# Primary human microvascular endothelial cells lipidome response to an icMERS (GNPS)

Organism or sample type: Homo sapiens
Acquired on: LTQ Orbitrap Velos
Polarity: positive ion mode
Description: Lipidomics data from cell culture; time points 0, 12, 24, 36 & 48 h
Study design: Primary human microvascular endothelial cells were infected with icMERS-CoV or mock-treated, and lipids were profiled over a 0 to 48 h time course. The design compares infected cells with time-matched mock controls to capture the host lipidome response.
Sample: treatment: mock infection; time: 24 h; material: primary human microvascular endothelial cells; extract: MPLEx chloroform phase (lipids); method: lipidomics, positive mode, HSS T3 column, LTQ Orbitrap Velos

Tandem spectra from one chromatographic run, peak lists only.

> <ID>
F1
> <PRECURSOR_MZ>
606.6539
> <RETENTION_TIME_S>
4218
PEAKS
294.3203:0.09;
296.3413:0.08;
300.3569:0.43;
323.3734:0.09;
340.4060:0.06;
354.3885:0.06;
356.4189:0.49;
587.7411:0.13;
588.7274:1.00;
589.6835:0.27

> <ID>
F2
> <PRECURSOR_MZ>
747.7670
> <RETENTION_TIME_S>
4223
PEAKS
184.1411:0.09;
491.4520:0.04;
493.6611:0.02;
606.6296:0.18;
673.9481:0.02;
687.7114:0.06;
691.7722:0.02;
703.7661:0.03;
705.8150:0.04;
711.8214:0.10;
712.7822:0.04;
713.8715:0.02;
719.7527:0.03;
729.0192:0.06;
729.8233:1.00;
730.7869:0.20

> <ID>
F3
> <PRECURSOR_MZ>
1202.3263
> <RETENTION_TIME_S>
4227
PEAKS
267.0704:0.03;
281.0136:0.14;
298.9804:0.04;
324.9162:0.05;
326.9395:0.03;
340.9712:0.11;
355.0303:0.25;
359.0036:0.03;
415.0760:0.04;
429.0525:0.33;
503.0974:0.15;
580.6709:0.43;
581.6957:0.03;
621.7605:0.05;
622.7150:1.00;
636.7833:0.03;
650.8749:0.04;
1183.9899:0.04

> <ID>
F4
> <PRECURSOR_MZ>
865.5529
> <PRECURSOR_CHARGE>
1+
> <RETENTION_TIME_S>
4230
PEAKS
340.0043:0.11;
473.4991:0.68;
491.4783:1.00;
847.9545:0.09;
848.6422:0.06

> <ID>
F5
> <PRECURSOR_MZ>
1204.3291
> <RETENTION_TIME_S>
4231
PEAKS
281.0583:0.60;
283.1179:0.24;
341.0099:0.62;
355.1106:0.87;
356.0616:0.41;
357.1321:0.31;
429.0809:1.00;
430.2034:0.57;
431.1760:0.50;
503.1526:0.52;
504.2030:0.31;
505.2609:0.31;
580.8249:0.31;
581.8318:0.39;
582.6963:0.28;
622.7465:0.52;
623.7567:0.97;
624.7607:0.93

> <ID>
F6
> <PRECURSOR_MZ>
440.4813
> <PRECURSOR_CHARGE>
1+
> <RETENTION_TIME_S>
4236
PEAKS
283.1028:0.03;
286.3509:0.49;
298.2972:0.02;
352.4241:0.17;
370.4353:0.58;
384.4586:1.00;
423.3867:0.12

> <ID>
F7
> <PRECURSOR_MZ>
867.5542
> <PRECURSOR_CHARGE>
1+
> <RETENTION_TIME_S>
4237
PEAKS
319.3349:0.05;
339.9796:0.06;
474.8137:0.10;
475.6809:0.20;
491.4700:0.45;
492.5072:0.18;
493.5863:0.56;
587.5304:0.05;
682.6547:0.06;
711.9711:0.05;
767.8911:0.05;
783.8288:0.06;
807.8434:0.06;
809.9282:0.05;
831.7422:0.09;
840.0992:0.06;
849.1469:0.15;
849.9927:1.00

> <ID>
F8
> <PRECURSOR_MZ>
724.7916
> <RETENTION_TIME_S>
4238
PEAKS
364.2733:0.06;
669.6227:0.04;
688.8805:0.13;
689.7996:0.15;
706.7870:1.00;
707.7861:0.07;
724.7941:0.07

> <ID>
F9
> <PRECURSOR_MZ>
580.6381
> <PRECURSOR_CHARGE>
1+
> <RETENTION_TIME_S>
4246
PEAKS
268.3285:0.08;
296.3522:0.20;
324.4018:0.20;
562.7048:1.00;
563.6775:0.39

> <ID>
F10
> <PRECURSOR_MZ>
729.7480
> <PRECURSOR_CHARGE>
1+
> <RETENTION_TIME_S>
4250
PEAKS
365.3566:0.05;
379.3108:0.06;
393.3728:0.06;
421.3804:0.06;
435.3985:0.07;
449.4608:0.06;
463.4783:0.06;
477.4932:0.06;
491.4741:0.06;
505.5007:0.08;
533.5858:0.06;
547.5991:0.07;
561.6877:0.09;
589.7260:0.06;
603.6474:0.07;
645.6790:0.08;
693.8845:0.09;
711.7734:1.00

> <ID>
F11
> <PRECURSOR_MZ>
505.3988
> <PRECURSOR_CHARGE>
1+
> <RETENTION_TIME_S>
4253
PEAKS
109.1288:0.13;
123.1241:0.10;
141.1101:0.07;
155.0696:0.06;
179.1955:0.08;
193.2464:0.10;
221.1776:0.07;
253.1852:0.09;
281.2350:0.07;
282.2656:0.11;
283.1225:0.09;
295.3178:0.06;
351.4250:0.05;
365.3939:0.09;
403.3077:0.06;
469.4148:0.19;
477.3910:0.06;
487.4989:1.00

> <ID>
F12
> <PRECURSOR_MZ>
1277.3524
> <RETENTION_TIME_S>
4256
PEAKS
281.0738:0.47;
282.0166:0.12;
299.0283:0.07;
325.0184:0.21;
327.1072:0.10;
340.9915:0.39;
342.0188:0.19;
355.0471:0.99;
356.0826:0.45;
358.9760:0.14;
369.1124:0.07;
415.0445:0.12;
429.0321:1.00;
430.1008:0.45;
503.0696:0.69;
504.1163:0.35;
1259.3120:0.07;
1260.2118:0.07

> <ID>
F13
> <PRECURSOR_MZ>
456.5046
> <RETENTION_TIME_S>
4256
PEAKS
300.3263:0.29;
301.3296:1.00;
302.3329:0.87;
311.3497:0.03;
312.3542:0.04;
339.3825:0.05;
340.3849:0.04;
368.4170:0.02;
456.5054:0.08

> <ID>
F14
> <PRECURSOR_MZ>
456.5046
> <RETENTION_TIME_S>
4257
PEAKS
302.3620:1.00;
302.9698:0.04

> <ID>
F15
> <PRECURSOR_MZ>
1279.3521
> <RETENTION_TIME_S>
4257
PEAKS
281.0196:0.50;
282.0760:0.24;
324.9545:0.18;
341.0266:0.45;
343.0045:0.30;
355.0855:1.00;
356.0529:0.68;
357.1611:0.55;
429.0386:0.81;
430.1321:0.69;
431.0599:0.58;
432.1641:0.29;
503.2302:0.51;
504.1953:0.39;
505.1387:0.39;
506.1624:0.20;
1261.4128:0.29;
1279.3407:0.42

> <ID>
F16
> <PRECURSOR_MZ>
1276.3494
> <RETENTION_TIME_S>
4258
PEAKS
265.0630:0.06;
267.0537:0.12;
281.0163:0.40;
284.9647:0.05;
299.0677:0.05;
325.0296:0.16;
327.0294:0.10;
341.0099:0.43;
355.0696:0.99;
359.0169:0.07;
369.1213:0.07;
415.0174:0.11;
429.0915:1.00;
503.0969:0.62;
577.0859:0.10;
1241.1859:0.11;
1258.3188:0.11;
1259.3190:0.06

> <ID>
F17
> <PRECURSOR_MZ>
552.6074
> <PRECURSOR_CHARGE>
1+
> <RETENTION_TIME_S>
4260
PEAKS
506.7088:0.06;
534.7368:1.00;
535.7067:0.40

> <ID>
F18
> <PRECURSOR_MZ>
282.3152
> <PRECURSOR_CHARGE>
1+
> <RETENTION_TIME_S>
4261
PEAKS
125.0577:0.05;
150.1569:0.03;
151.1295:0.07;
163.0897:0.04;
184.2193:0.02;
198.2202:0.04;
207.0930:0.08;
208.1491:0.09;
212.1821:0.08;
226.1432:0.04;
264.3155:0.17;
265.2475:1.00

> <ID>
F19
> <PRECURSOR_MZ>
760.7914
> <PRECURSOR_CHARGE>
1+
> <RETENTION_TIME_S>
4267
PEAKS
184.0743:0.26;
619.7566:0.02;
704.9065:0.05;
707.8466:0.02;
724.8154:0.02;
725.8375:0.11;
728.9625:0.02;
742.9799:0.35;
743.8756:1.00

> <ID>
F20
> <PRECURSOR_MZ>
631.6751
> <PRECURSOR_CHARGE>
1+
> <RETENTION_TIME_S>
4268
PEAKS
151.1147:0.10;
193.2021:0.12;
379.4214:0.08;
390.3709:0.08;
393.4730:0.08;
407.4788:0.08;
435.4379:0.09;
463.5275:0.11;
477.5316:0.14;
491.5498:0.09;
519.5883:0.10;
533.5642:0.07;
547.6533:0.09;
561.6289:0.09;
575.7643:0.08;
612.8234:0.08;
613.7228:1.00;
614.7691:0.17

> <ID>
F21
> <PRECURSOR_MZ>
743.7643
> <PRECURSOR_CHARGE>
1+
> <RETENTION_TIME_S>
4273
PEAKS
267.1736:0.06;
281.2652:0.06;
309.2490:0.07;
323.3149:0.06;
337.3279:0.06;
351.3279:0.07;
365.4178:0.07;
379.3811:0.06;
393.3557:0.06;
435.4383:0.06;
449.4206:0.06;
491.5456:0.07;
685.7831:0.07;
687.8137:0.06;
697.7896:0.06;
707.8142:0.11;
724.9559:0.06;
725.8218:1.00

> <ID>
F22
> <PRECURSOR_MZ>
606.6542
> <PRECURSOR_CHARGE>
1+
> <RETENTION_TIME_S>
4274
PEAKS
294.3596:0.14;
588.7114:1.00;
589.7119:0.28

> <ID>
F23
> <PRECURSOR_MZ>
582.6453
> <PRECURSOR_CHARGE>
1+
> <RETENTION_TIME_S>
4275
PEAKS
563.7421:1.00;
564.7393:0.22

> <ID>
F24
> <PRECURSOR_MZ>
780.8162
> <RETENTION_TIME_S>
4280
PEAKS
193.2327:0.09;
389.3966:0.14;
392.2927:0.22;
507.5649:0.09;
509.4443:0.31;
535.4559:0.18;
537.5570:0.10;
639.7568:0.10;
673.8809:0.19;
689.7909:0.10;
697.7366:0.21;
715.7015:0.34;
717.8504:0.15;
727.8308:0.34;
729.8392:0.19;
745.7110:0.76;
762.6649:1.00;
763.7037:0.48

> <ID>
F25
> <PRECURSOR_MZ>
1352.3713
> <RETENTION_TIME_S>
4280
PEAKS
281.0853:0.26;
325.0224:0.19;
326.9800:0.09;
341.0013:0.41;
342.0482:0.14;
343.0778:0.12;
355.0686:0.91;
356.0722:0.36;
357.1107:0.22;
415.0543:0.07;
429.0749:1.00;
430.1220:0.36;
431.0898:0.34;
503.0725:0.35;
504.1080:0.17;
505.0930:0.17;
577.1017:0.08;
1334.3988:0.08

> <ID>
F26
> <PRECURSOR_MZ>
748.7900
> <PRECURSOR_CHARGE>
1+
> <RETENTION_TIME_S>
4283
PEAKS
464.5516:0.03;
492.5154:0.03;
674.8460:0.04;
695.8215:0.14;
713.7977:1.00;
730.8819:0.10;
731.8250:0.25

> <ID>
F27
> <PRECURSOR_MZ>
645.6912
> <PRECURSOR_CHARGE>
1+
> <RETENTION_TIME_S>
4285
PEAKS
165.1340:0.12;
379.4239:0.12;
393.3753:0.13;
407.4567:0.14;
421.3941:0.14;
435.4034:0.14;
449.4483:0.12;
463.4639:0.18;
477.5539:0.15;
491.5002:0.16;
505.5346:0.13;
519.5881:0.17;
533.5219:0.14;
547.5631:0.17;
561.6006:0.15;
575.6543:0.12;
589.6158:0.17;
627.6743:1.00

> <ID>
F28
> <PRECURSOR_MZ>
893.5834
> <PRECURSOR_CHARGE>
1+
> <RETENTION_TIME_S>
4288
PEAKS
339.9848:0.10;
403.4654:0.03;
457.2130:0.03;
501.5444:0.75;
513.3966:0.03;
519.5062:1.00;
539.4314:0.04;
580.6537:0.04;
637.5165:0.03;
819.8448:0.04;
836.9328:0.05;
837.7972:0.05;
857.9047:0.03;
858.7873:0.05;
866.0253:0.04;
874.9648:0.16;
875.9099:0.35;
876.6973:0.10

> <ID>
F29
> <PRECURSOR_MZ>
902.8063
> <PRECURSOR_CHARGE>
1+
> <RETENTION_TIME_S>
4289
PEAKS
601.7020:0.34;
602.6463:1.00;
603.5677:0.98;
604.5494:0.45;
605.5381:0.36;
630.6176:0.02;
866.8991:0.03;
867.8529:0.10;
884.8378:0.25;
885.8336:0.77

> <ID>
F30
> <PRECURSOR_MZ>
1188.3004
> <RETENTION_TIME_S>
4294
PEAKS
580.8337:0.92;
581.6677:0.24;
608.8669:1.00;
609.6747:0.27

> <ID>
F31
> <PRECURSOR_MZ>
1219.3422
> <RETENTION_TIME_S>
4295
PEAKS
609.2407:0.62;
609.9197:0.88;
610.6486:1.00;
611.5716:0.31

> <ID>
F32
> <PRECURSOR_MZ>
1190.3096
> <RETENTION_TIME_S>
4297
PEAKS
580.7943:0.47;
581.7048:0.90;
582.6230:0.44;
608.8338:0.47;
609.7277:1.00;
610.6342:0.54

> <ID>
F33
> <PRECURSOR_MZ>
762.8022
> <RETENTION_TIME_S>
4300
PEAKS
97.1007:0.02;
184.0735:1.00;
185.0775:0.11;
186.0778:0.03;
744.7870:0.02

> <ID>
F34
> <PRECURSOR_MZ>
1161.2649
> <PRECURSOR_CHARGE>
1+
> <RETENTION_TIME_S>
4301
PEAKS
296.3314:0.10;
297.3346:0.04;
352.3932:0.03;
552.6082:0.78;
553.6113:0.90;
554.6143:0.17;
580.6385:0.07;
581.6429:0.08;
590.6591:0.02;
591.6656:0.03;
608.6707:0.74;
609.6736:1.00;
610.6771:0.22

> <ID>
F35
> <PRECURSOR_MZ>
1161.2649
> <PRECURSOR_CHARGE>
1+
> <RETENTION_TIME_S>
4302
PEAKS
552.6968:0.78;
553.6249:0.71;
580.6531:0.06;
581.6682:0.07;
608.8221:0.89;
609.6909:1.00

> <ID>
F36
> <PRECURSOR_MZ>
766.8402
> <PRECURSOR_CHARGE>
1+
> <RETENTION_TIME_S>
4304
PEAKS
625.5817:0.03;
711.6786:0.05;
713.7191:0.02;
730.8335:0.13;
731.8392:0.19;
747.9894:0.07;
748.8515:1.00;
749.7780:0.12

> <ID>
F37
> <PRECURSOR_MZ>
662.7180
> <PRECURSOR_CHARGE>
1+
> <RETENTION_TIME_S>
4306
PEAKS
284.2809:0.06;
340.4052:1.00;
341.2407:0.02;
356.3951:0.08;
607.5759:0.03;
627.7587:0.03;
644.7367:0.16;
645.7570:0.19

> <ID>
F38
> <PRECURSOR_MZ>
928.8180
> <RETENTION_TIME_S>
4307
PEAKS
576.5280:0.03;
577.5793:0.09;
578.5807:0.15;
579.5592:0.14;
603.6351:0.06;
604.5951:0.11;
605.6003:0.11;
627.6104:0.09;
628.5896:0.20;
629.5765:0.26;
630.5980:0.03;
631.6183:0.04;
654.6013:0.10;
655.5916:0.13;
657.6730:0.03;
893.8750:0.09;
911.0886:0.13;
911.8856:1.00

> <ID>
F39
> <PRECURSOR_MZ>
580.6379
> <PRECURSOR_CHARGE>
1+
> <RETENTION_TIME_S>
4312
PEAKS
325.4044:0.04;
534.7039:0.09;
562.7499:1.00;
563.7277:0.45

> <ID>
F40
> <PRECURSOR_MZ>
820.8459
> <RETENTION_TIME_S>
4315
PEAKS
281.3329:0.10;
509.4271:0.08;
521.5394:0.36;
523.5591:0.13;
535.5175:0.11;
547.4545:0.21;
549.5726:0.90;
563.6071:0.07;
575.6012:0.20;
577.6683:0.12;
679.7133:0.08;
747.7626:0.11;
757.8539:1.00;
768.0806:0.14;
785.0005:0.13;
785.9399:0.17;
802.9025:0.76;
803.9765:0.68

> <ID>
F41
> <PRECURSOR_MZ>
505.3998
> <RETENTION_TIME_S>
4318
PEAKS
109.0602:0.13;
137.1368:0.16;
151.1652:0.15;
179.1957:0.09;
191.1962:0.08;
282.9579:0.11;
333.3571:0.09;
337.3463:0.17;
351.2838:0.15;
393.3686:0.08;
413.1718:0.08;
431.3951:0.12;
445.3007:0.12;
460.0916:0.11;
486.7248:0.19;
487.4640:1.00;
488.3292:0.32;
497.1457:0.17

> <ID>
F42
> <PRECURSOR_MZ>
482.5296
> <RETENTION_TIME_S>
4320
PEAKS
328.4056:1.00;
338.4042:0.84;
339.1549:0.03;
352.3813:0.02;
370.4419:0.13;
412.4631:0.05;
427.1932:0.02

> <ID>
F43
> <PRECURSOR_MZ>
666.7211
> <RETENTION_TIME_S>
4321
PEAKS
125.1320:0.07;
282.3157:0.18;
310.3461:0.15;
311.2921:0.08;
328.3622:0.08;
338.3789:0.19;
339.3813:0.11;
352.3934:0.16;
353.3976:0.26;
354.3759:0.08;
356.3887:0.69;
357.3923:1.00;
358.3968:0.19;
492.5525:0.08;
592.6390:0.18;
610.6500:0.24;
647.7208:0.14;
648.7329:0.11

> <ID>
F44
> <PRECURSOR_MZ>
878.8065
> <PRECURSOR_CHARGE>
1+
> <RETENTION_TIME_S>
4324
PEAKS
549.4972:0.03;
550.5276:0.06;
551.5292:0.06;
576.6920:0.02;
577.6445:0.32;
578.5912:1.00;
579.5162:1.00;
603.6005:0.10;
604.6080:0.42;
605.5900:0.49;
606.5881:0.06;
607.5744:0.08;
632.5923:0.04;
633.6155:0.05;
860.9844:0.02;
861.8499:0.28

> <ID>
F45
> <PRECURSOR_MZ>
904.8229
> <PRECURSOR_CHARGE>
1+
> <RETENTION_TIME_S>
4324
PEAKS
576.5460:0.04;
577.5480:0.03;
603.6862:0.32;
604.6655:1.00;
605.5602:0.92;
631.6219:0.03;
632.6173:0.05;
633.6063:0.06;
886.8739:0.05;
887.8779:0.29

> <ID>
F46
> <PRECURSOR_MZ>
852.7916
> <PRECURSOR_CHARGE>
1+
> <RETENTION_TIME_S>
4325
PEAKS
523.4922:0.05;
524.4948:0.05;
525.5859:0.05;
550.5936:0.07;
551.6089:0.21;
552.5634:0.48;
553.5229:0.48;
577.6403:0.22;
578.6097:0.84;
579.5302:1.00;
580.4989:0.04;
581.5208:0.04;
605.5928:0.02;
606.6096:0.08;
607.5811:0.16;
835.8333:0.12

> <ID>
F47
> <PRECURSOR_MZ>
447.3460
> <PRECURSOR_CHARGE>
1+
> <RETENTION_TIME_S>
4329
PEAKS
85.0957:0.24;
99.0968:0.21;
141.1555:0.90;
148.9966:0.07;
287.9007:0.05;
289.1461:1.00;
307.1925:0.34

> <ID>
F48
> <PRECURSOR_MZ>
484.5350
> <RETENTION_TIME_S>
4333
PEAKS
311.3486:0.02;
328.3576:0.14;
329.3608:0.58;
330.3640:0.53;
339.3812:0.06;
340.3850:0.10;
356.3887:0.16;
357.3919:0.81;
358.3951:1.00;
371.4443:0.02

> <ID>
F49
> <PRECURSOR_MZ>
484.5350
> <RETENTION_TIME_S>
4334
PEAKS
356.4354:0.18;
357.4400:1.00

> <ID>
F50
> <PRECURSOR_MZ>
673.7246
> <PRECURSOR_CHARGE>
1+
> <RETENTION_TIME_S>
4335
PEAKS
151.1349:0.10;
393.4303:0.09;
407.3997:0.10;
421.4226:0.13;
435.4770:0.10;
449.4754:0.12;
463.5320:0.14;
491.5464:0.10;
505.5560:0.14;
519.5884:0.15;
533.5662:0.13;
547.6549:0.11;
561.6970:0.11;
575.6662:0.08;
589.6617:0.15;
603.6651:0.10;
617.6796:0.09;
655.7310:1.00

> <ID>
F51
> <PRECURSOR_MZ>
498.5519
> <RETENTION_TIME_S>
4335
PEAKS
300.3261:0.35;
301.3293:1.00;
302.3326:0.67;
311.3495:0.03;
312.3560:0.03;
329.3601:0.04;
330.3640:0.03;
339.3812:0.03;
340.3833:0.02;
452.5121:0.03;
498.5532:0.11

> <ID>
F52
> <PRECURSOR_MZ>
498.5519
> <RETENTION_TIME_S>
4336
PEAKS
300.3582:0.35;
301.3294:1.00;
302.3116:0.72

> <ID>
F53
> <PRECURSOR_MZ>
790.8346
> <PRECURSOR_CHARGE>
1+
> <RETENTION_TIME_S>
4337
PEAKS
605.6239:0.12;
697.7664:0.02;
716.9108:0.03;
737.8838:0.12;
755.9056:1.00;
771.9397:0.02;
772.9238:0.08;
773.9011:0.24

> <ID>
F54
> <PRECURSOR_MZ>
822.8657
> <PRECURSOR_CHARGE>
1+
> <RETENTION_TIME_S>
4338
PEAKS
523.4854:0.63;
535.5167:0.08;
537.6159:0.10;
549.5146:1.00;
551.4763:0.87;
563.5814:0.10;
577.5862:0.45;
650.8193:0.09;
715.9058:0.08;
734.8736:0.08;
739.9647:0.10;
757.8553:0.22;
769.9371:0.35;
787.8548:0.24;
794.8133:0.07;
804.0550:0.09;
804.8660:0.37;
805.8456:0.19

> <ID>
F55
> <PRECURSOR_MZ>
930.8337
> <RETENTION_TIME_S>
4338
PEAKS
578.6312:0.09;
579.6326:0.08;
602.6450:0.12;
603.6562:0.18;
604.6367:0.19;
605.6501:0.22;
606.6416:0.08;
607.7230:0.07;
628.6558:0.09;
629.6623:0.21;
630.6842:0.45;
631.6684:0.52;
632.6605:0.11;
633.6609:0.12;
657.6865:0.10;
895.9652:0.16;
913.2307:0.16;
913.9998:1.00

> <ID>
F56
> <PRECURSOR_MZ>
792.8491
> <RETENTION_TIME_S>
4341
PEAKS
493.5062:0.03;
521.5359:0.03;
607.6561:0.07;
651.7713:0.05;
730.0406:0.02;
731.9604:0.03;
739.8878:0.17;
756.7915:0.06;
757.9275:1.00;
774.0245:0.03;
775.0639:0.19;
775.9458:0.60

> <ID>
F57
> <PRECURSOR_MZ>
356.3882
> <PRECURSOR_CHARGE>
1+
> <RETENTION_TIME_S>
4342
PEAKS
338.4265:1.00;
339.4334:0.16

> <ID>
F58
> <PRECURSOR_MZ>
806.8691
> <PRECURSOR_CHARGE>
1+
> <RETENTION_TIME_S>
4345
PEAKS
507.3283:0.03;
521.6587:0.02;
535.5549:0.06;
549.5683:0.02;
608.8693:0.05;
731.0912:0.02;
731.9460:0.06;
743.9871:0.03;
745.8391:0.02;
748.9103:0.02;
753.9026:0.28;
771.2621:0.06;
771.9529:0.73;
788.0643:0.08;
789.0369:0.28;
789.9444:1.00

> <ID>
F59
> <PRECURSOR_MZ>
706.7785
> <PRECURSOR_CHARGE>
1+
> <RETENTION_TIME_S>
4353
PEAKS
153.1463:0.03;
184.0806:0.02;
284.3324:0.02;
285.3187:0.03;
300.3089:0.04;
328.4008:0.04;
340.2570:0.02;
341.3743:0.03;
342.3616:0.02;
356.4374:0.08;
370.3561:0.03;
671.7746:0.03;
688.1945:0.05;
689.6327:1.00

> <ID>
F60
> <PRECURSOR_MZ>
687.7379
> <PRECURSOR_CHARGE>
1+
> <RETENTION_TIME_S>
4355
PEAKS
165.1925:0.09;
379.3609:0.08;
393.4020:0.10;
421.4349:0.09;
449.5388:0.09;
463.4954:0.12;
491.5729:0.10;
505.5836:0.12;
519.5596:0.12;
533.5257:0.12;
547.6660:0.13;
561.6068:0.11;
575.6417:0.10;
589.6200:0.13;
603.7695:0.16;
617.6959:0.12;
631.7812:0.14;
669.7488:1.00
